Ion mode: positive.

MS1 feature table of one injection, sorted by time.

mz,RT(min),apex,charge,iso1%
98.985,3.50,4.5e3,-,-
156.543,3.50,2.5e3,-,-
205.061,3.50,2.2e3,-,-
77.038,3.52,8.0e3,-,-
319.193,3.52,7.4e3,-,-
259.991,3.52,7.4e3,-,-
280.093,3.52,4.7e3,-,-
273.951,3.52,4.5e3,-,-
216.949,3.52,3.1e3,-,-
90.526,3.52,4.5e3,-,-
256.954,3.52,4.3e3,-,-
339.067,3.52,3.2e3,-,-
216.086,3.52,2.9e3,-,-
168.567,3.53,2.9e3,-,-
704.572,3.53,2.5e3,-,-
169.046,3.53,2.2e3,-,-
371.263,3.53,4.3e3,-,-
478.327,3.53,2.3e3,-,-
171.149,3.54,3.1e3,-,-
329.194,3.54,2.6e3,-,-
274.965,3.54,2.4e3,-,-
223.987,3.54,2.1e3,-,-
174.185,3.54,3.6e3,-,-
759.563,3.54,3.1e3,-,-
221.020,3.54,2.4e3,-,-
371.269,3.55,5.1e3,-,-
229.139,3.55,4.3e3,-,-
103.956,3.56,3.4e3,-,-
209.200,3.56,2.4e3,-,-
371.769,3.56,2.2e3,-,-
257.975,3.57,2.8e3,-,-
138.090,3.57,2.7e3,-,-
218.974,3.57,6.4e3,-,-
245.917,3.57,3.4e3,-,-
225.911,3.57,2.2e3,-,-
273.955,3.58,3.3e3,-,-
289.927,3.58,2.9e3,-,-
298.237,3.58,2.5e3,-,-
195.966,3.58,2.2e3,-,-
271.916,3.58,2.1e3,-,-
236.164,3.59,7.0e3,1,18
168.024,3.59,6.3e3,-,-
278.027,3.59,4.9e3,-,-
256.954,3.59,3.9e3,-,-
221.020,3.59,2.3e3,-,-
262.050,3.59,2.1e3,-,-
117.957,3.59,2.1e3,-,-
189.965,3.59,2.0e3,-,-
299.896,3.60,2.0e3,-,-
274.965,3.60,2.0e3,-,-
216.086,3.61,2.8e3,-,-
223.990,3.61,2.1e3,-,-
295.048,3.61,7.4e3,1,19
302.929,3.61,3.3e3,-,-
260.922,3.61,2.1e3,-,-
105.033,3.62,4.2e3,-,-
282.907,3.62,3.4e3,-,-
339.074,3.62,2.4e3,-,-
703.573,3.62,6.2e3,-,-
278.027,3.62,4.5e3,-,-
229.142,3.62,4.2e3,-,-
186.221,3.62,2.3e3,-,-
400.269,3.62,2.3e3,-,-
182.987,3.62,2.1e3,-,-
312.151,3.63,7.5e3,-,-
156.984,3.63,2.8e3,-,-
189.960,3.63,2.0e3,-,-
160.023,3.63,2.0e3,-,-
412.782,3.63,2.0e3,-,-
223.987,3.63,2.0e3,-,-
371.263,3.63,6.0e3,-,-
260.928,3.63,2.3e3,-,-
282.903,3.64,3.5e3,-,-
126.994,3.64,7.1e3,-,-
168.563,3.64,2.5e3,-,-
307.908,3.64,2.3e3,-,-
182.983,3.64,2.3e3,-,-
229.942,3.64,2.2e3,-,-
234.203,3.65,4.5e3,-,-
261.898,3.65,2.5e3,-,-
282.907,3.66,3.7e3,-,-
236.070,3.66,3.5e3,-,-
221.020,3.66,2.3e3,-,-
245.914,3.66,2.8e3,-,-
703.565,3.67,5.3e3,-,-
273.955,3.67,3.2e3,-,-
371.769,3.67,2.7e3,-,-
239.088,3.67,2.6e3,-,-
274.965,3.67,2.0e3,-,-
278.030,3.68,3.9e3,-,-
137.986,3.68,2.8e3,-,-
204.889,3.68,2.8e3,-,-
705.597,3.68,2.6e3,-,-
297.871,3.68,2.2e3,-,-
409.110,3.68,3.4e3,-,-
215.924,3.68,2.6e3,-,-
412.781,3.68,2.3e3,-,-
125.036,3.69,2.6e3,-,-
83.015,3.69,2.0e3,-,-
219.899,3.70,3.3e3,-,-
344.878,3.70,2.7e3,-,-
371.764,3.70,2.3e3,2,74
262.047,3.70,2.0e3,-,-
239.969,3.71,8.1e3,-,-
223.990,3.71,2.2e3,-,-
218.974,3.72,6.3e3,-,-
289.922,3.72,2.6e3,-,-
257.975,3.72,3.0e3,-,-
411.772,3.72,2.7e3,-,-
412.773,3.72,2.6e3,2,83
788.619,3.73,2.1e3,-,-
759.576,3.73,5.6e3,-,-
261.898,3.73,2.0e3,-,-
245.920,3.74,2.9e3,-,-
229.142,3.74,4.1e3,-,-
168.565,3.74,2.8e3,-,-
787.607,3.75,2.4e3,-,-
411.765,3.75,2.7e3,-,-
339.067,3.75,2.5e3,-,-
195.958,3.75,2.0e3,-,-
249.915,3.76,2.5e3,-,-
239.088,3.76,2.2e3,-,-
249.918,3.76,2.3e3,-,-
704.569,3.78,2.5e3,-,-
126.992,3.78,6.7e3,-,-
400.273,3.78,3.3e3,-,-
344.872,3.78,2.7e3,-,-
401.110,3.78,2.6e3,-,-
810.588,3.78,2.5e3,-,-
189.964,3.78,2.0e3,-,-
282.907,3.79,3.6e3,-,-
237.002,3.79,7.0e3,-,-
225.911,3.79,2.7e3,-,-
249.915,3.79,2.4e3,-,-
280.095,3.79,2.0e3,-,-
301.073,3.80,4.0e3,-,-
260.925,3.80,2.4e3,-,-
169.977,3.80,3.7e3,-,-
216.950,3.80,2.6e3,-,-
204.174,3.81,6.4e3,-,-
241.979,3.81,3.6e3,-,-
394.855,3.81,1.9e3,-,-
398.762,3.82,7.8e3,-,-
440.260,3.82,2.3e3,-,-
261.901,3.82,2.1e3,-,-
236.073,3.82,3.2e3,-,-
245.917,3.82,2.9e3,-,-
257.975,3.82,2.6e3,-,-
261.898,3.83,2.3e3,-,-
262.047,3.83,2.0e3,-,-
176.557,3.83,4.5e3,-,-
278.027,3.83,4.1e3,-,-
219.899,3.83,3.3e3,-,-
137.969,3.83,2.5e3,-,-
239.085,3.83,2.4e3,-,-
260.922,3.83,2.1e3,-,-
412.279,3.83,2.1e3,-,-
71.953,3.83,2.0e3,-,-
239.966,3.84,8.5e3,1,23
256.954,3.84,4.0e3,-,-
299.894,3.84,2.1e3,-,-
229.942,3.84,2.2e3,-,-
223.987,3.84,2.0e3,-,-
399.263,3.85,3.9e3,-,-
229.142,3.85,3.8e3,-,-
810.598,3.85,2.6e3,-,-
389.246,3.85,4.5e3,-,-
168.564,3.85,2.7e3,-,-
806.565,3.85,2.4e3,-,-
810.583,3.85,2.1e3,-,-
389.252,3.86,3.9e3,-,-
319.190,3.86,2.1e3,-,-
754.518,3.86,4.4e3,-,-
785.579,3.86,3.5e3,-,-
783.559,3.86,2.8e3,-,-
257.979,3.86,2.7e3,-,-
734.565,3.87,2.0e3,-,-
260.928,3.87,2.2e3,-,-
391.779,3.87,2.0e3,-,-
237.002,3.88,7.2e3,-,-
297.875,3.88,2.0e3,-,-
412.272,3.88,1.9e3,-,-
249.918,3.88,2.5e3,-,-
307.911,3.88,2.0e3,-,-
282.903,3.89,3.5e3,-,-
759.568,3.89,8.2e3,-,-
215.927,3.89,2.2e3,-,-
191.941,3.89,2.1e3,-,-
399.267,3.90,3.7e3,-,-
504.344,3.90,2.3e3,-,-
236.070,3.90,2.9e3,-,-
478.327,3.91,5.8e3,-,-
787.599,3.91,4.2e3,-,-
411.768,3.91,3.5e3,-,-
169.048,3.91,2.3e3,-,-
182.961,3.91,2.1e3,-,-
233.077,3.91,3.9e3,-,-
216.086,3.91,2.8e3,-,-
225.911,3.91,2.5e3,-,-
319.194,3.91,2.2e3,-,-
195.966,3.91,2.2e3,-,-
217.107,3.91,2.1e3,-,-
784.580,3.92,7.3e3,-,-
255.013,3.92,4.0e3,-,-
783.577,3.92,3.2e3,-,-
219.896,3.93,3.0e3,-,-
789.626,3.93,2.0e3,-,-
400.270,3.94,4.7e3,-,-
806.557,3.94,3.4e3,-,-
273.951,3.94,2.9e3,-,-
189.963,3.94,2.3e3,-,-
236.999,3.95,6.6e3,-,-
278.027,3.95,3.7e3,-,-
413.276,3.95,2.8e3,-,-
391.775,3.95,2.2e3,-,-
126.990,3.95,5.4e3,-,-
344.877,3.95,2.5e3,-,-
734.564,3.95,2.4e3,-,-
782.561,3.96,6.8e3,-,-
780.551,3.96,4.1e3,-,-
255.010,3.96,3.6e3,-,-
811.593,3.96,2.9e3,-,-
785.587,3.97,4.9e3,-,-
168.567,3.97,2.3e3,-,-
245.917,3.97,2.9e3,-,-
257.975,3.97,2.8e3,-,-
412.777,3.98,4.9e3,-,-
216.086,3.98,2.7e3,-,-
504.345,3.98,2.3e3,-,-
787.599,3.99,5.0e3,-,-
783.567,3.99,3.0e3,-,-
249.918,3.99,2.4e3,-,-
337.198,3.99,2.3e3,-,-
788.619,3.99,4.5e3,-,-
789.611,3.99,2.5e3,-,-
413.787,4.00,2.4e3,-,-
217.104,4.00,2.0e3,-,-
273.953,4.01,7.1e3,-,-
241.976,4.02,4.3e3,-,-
703.572,4.03,3.3e3,-,-
137.986,4.03,2.5e3,-,-
810.596,4.03,4.5e3,1,55
256.954,4.03,3.6e3,-,-
808.573,4.03,3.5e3,-,-
506.359,4.03,2.0e3,-,-
272.936,4.04,7.6e3,-,-
413.781,4.04,2.1e3,-,-
783.562,4.04,3.1e3,-,-
282.907,4.05,3.4e3,-,-
219.896,4.05,3.1e3,-,-
746.598,4.05,2.7e3,-,-
302.924,4.05,2.5e3,-,-
239.966,4.06,8.0e3,-,-
236.999,4.06,7.5e3,-,-
788.611,4.06,4.7e3,-,-
90.526,4.06,3.8e3,-,-
215.927,4.06,2.1e3,-,-
218.974,4.06,4.6e3,-,-
703.572,4.06,2.5e3,-,-
71.953,4.06,2.0e3,-,-
236.073,4.08,2.8e3,-,-
297.872,4.08,2.1e3,-,-
413.274,4.09,2.2e3,-,-
811.588,4.10,2.4e3,-,-
256.958,4.10,3.4e3,-,-
282.907,4.11,3.1e3,-,-
148.562,4.12,2.8e3,-,-
366.138,4.13,4.3e3,-,-
299.110,4.13,5.5e3,-,-
805.306,4.13,4.1e3,-,-
759.572,4.13,3.9e3,-,-
249.922,4.13,2.6e3,-,-
302.928,4.13,2.6e3,-,-
216.950,4.13,2.2e3,-,-
189.963,4.13,2.0e3,-,-
657.232,4.13,2.0e3,-,-
810.598,4.14,3.6e3,-,-
257.975,4.14,2.5e3,-,-
344.878,4.14,2.3e3,-,-
215.924,4.14,2.2e3,-,-
90.526,4.15,3.8e3,-,-
512.194,4.15,3.3e3,-,-
217.104,4.15,2.1e3,-,-
789.621,4.15,2.9e3,-,-
909.570,4.15,2.1e3,-,-
255.010,4.16,4.0e3,-,-
282.903,4.16,3.2e3,-,-
811.603,4.16,2.1e3,-,-
375.237,4.17,7.6e3,-,-
398.760,4.17,2.6e3,-,-
245.917,4.17,2.5e3,-,-
218.974,4.17,4.4e3,-,-
90.507,4.18,3.7e3,-,-
216.086,4.18,2.5e3,-,-
245.914,4.18,2.2e3,-,-
282.907,4.19,3.3e3,-,-
125.087,4.19,2.0e3,-,-
280.098,4.19,2.0e3,-,-
213.147,4.20,4.0e3,-,-
357.137,4.20,5.2e3,-,-
784.578,4.20,3.6e3,-,-
256.954,4.20,3.3e3,-,-
225.911,4.20,3.2e3,-,-
126.992,4.22,5.7e3,-,-
226.182,4.22,3.1e3,-,-
302.932,4.23,2.3e3,-,-
195.960,4.23,2.0e3,-,-
237.002,4.23,7.0e3,-,-
297.872,4.23,2.0e3,-,-
216.950,4.24,2.7e3,-,-
272.936,4.24,7.9e3,-,-
278.027,4.24,3.4e3,-,-
373.217,4.25,4.0e3,-,-
233.080,4.25,2.5e3,-,-
356.075,4.26,4.5e3,-,-
245.917,4.26,2.5e3,-,-
787.609,4.26,2.2e3,-,-
413.787,4.26,2.0e3,-,-
99.513,4.27,2.2e3,-,-
216.947,4.27,2.1e3,-,-
806.550,4.27,2.0e3,-,-
282.903,4.27,3.7e3,-,-
221.020,4.27,2.1e3,-,-
752.551,4.27,2.0e3,-,-
137.985,4.28,2.3e3,-,-
236.999,4.28,7.1e3,-,-
256.958,4.28,3.6e3,-,-
260.925,4.28,2.2e3,-,-
165.047,4.29,8.2e3,-,-
241.976,4.29,3.3e3,-,-
784.566,4.29,2.5e3,-,-
366.143,4.29,2.4e3,-,-
789.619,4.29,2.4e3,-,-
257.979,4.29,2.3e3,-,-
249.918,4.30,2.7e3,-,-
810.589,4.30,2.2e3,-,-
237.002,4.31,7.3e3,-,-
159.560,4.31,2.6e3,-,-
163.076,4.31,4.3e3,-,-
245.135,4.31,2.7e3,-,-
782.557,4.31,2.3e3,-,-
282.907,4.32,3.9e3,-,-
752.551,4.32,2.1e3,-,-
366.136,4.33,2.1e3,-,-
257.975,4.34,2.7e3,-,-
233.080,4.34,2.5e3,-,-
126.996,4.35,6.1e3,-,-
759.563,4.35,2.4e3,-,-
217.107,4.35,2.2e3,-,-
223.990,4.35,2.0e3,-,-
279.096,4.36,8.5e3,-,-
156.543,4.36,2.1e3,-,-
278.027,4.36,4.0e3,-,-
232.207,4.36,3.1e3,-,-
236.070,4.36,2.4e3,-,-
229.942,4.36,2.1e3,-,-
195.960,4.37,2.2e3,-,-
239.966,4.38,7.8e3,-,-
216.950,4.38,2.2e3,-,-
703.568,4.38,2.1e3,-,-
215.924,4.38,2.4e3,-,-
195.969,4.38,2.2e3,-,-
299.894,4.38,2.1e3,-,-
323.081,4.39,3.6e3,-,-
163.077,4.39,5.1e3,-,-
245.138,4.39,3.9e3,-,-
605.543,4.39,2.3e3,-,-
202.013,4.39,2.0e3,-,-
760.588,4.40,8.3e3,-,-
245.135,4.40,3.6e3,-,-
784.580,4.40,2.7e3,-,-
249.918,4.40,2.6e3,-,-
627.534,4.41,3.4e3,-,-
787.608,4.41,1.9e3,-,-
217.104,4.41,2.6e3,-,-
236.070,4.41,2.5e3,-,-
189.963,4.41,2.2e3,-,-
219.899,4.42,3.8e3,-,-
195.961,4.42,2.0e3,-,-
165.990,4.42,2.0e3,-,-
210.185,4.43,3.8e3,-,-
239.969,4.43,7.6e3,-,-
297.872,4.43,2.4e3,-,-
260.928,4.43,2.0e3,-,-
218.974,4.44,4.8e3,-,-
463.260,4.44,2.0e3,-,-
165.985,4.44,2.0e3,-,-
810.603,4.45,2.4e3,-,-
257.975,4.45,2.5e3,-,-
282.907,4.46,3.3e3,-,-
703.573,4.46,3.1e3,-,-
195.968,4.46,2.3e3,-,-
225.911,4.47,3.4e3,-,-
256.958,4.48,3.4e3,-,-
221.020,4.48,2.1e3,-,-
255.013,4.48,3.9e3,-,-
782.561,4.48,2.9e3,-,-
233.077,4.48,2.3e3,-,-
236.073,4.49,2.4e3,-,-
182.961,4.49,2.0e3,-,-
